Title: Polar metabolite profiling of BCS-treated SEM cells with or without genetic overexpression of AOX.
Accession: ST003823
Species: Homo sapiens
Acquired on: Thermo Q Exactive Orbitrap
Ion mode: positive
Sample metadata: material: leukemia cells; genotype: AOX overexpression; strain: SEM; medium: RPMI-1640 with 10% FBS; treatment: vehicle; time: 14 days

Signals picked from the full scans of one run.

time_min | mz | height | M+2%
13.74 | 380.127 | 7.5e4 | -
13.74 | 407.052 | 5.9e4 | -
13.74 | 322.095 | 5.6e4 | -
13.74 | 425.138 | 4.7e4 | -
13.74 | 401.047 | 4.5e4 | -
13.74 | 240.050 | 4.1e4 | -
13.76 | 128.082 | 4.4e4 | -
13.79 | 536.007 | 5.5e4 | -
13.87 | 714.970 | 4.4e4 | -
13.87 | 710.501 | 4.1e4 | -
13.89 | 779.510 | 9.0e4 | -
13.92 | 779.419 | 7.2e4 | -
13.92 | 221.003 | 4.3e4 | -
13.97 | 779.602 | 1.1e5 | -
14.00 | 857.561 | 5.8e4 | -
14.00 | 857.462 | 4.6e4 | -
14.00 | 159.112 | 3.8e4 | -
14.02 | 714.636 | 1.3e5 | -
14.02 | 185.118 | 8.9e4 | -
14.02 | 714.469 | 6.8e4 | -
14.05 | 779.328 | 5.1e4 | -
14.05 | 857.662 | 4.4e4 | -
14.07 | 175.110 | 2.1e5 | -
14.07 | 70.065 | 1.7e5 | -
14.07 | 175.125 | 1.4e5 | -
14.07 | 779.419 | 6.4e4 | -
14.07 | 779.784 | 6.1e4 | -
14.07 | 75.075 | 5.5e4 | -
14.07 | 684.194 | 3.9e4 | -
14.10 | 175.126 | 2.3e5 | -
14.10 | 175.106 | 6.8e4 | -
14.10 | 857.261 | 6.1e4 | -
14.10 | 179.090 | 6.0e4 | -
14.10 | 157.108 | 5.8e4 | -
14.10 | 261.241 | 4.0e4 | -
14.13 | 197.100 | 4.3e5 | -
14.13 | 130.097 | 2.6e5 | -
14.13 | 219.082 | 1.5e5 | -
14.13 | 116.070 | 1.3e5 | -
14.13 | 714.553 | 1.3e5 | -
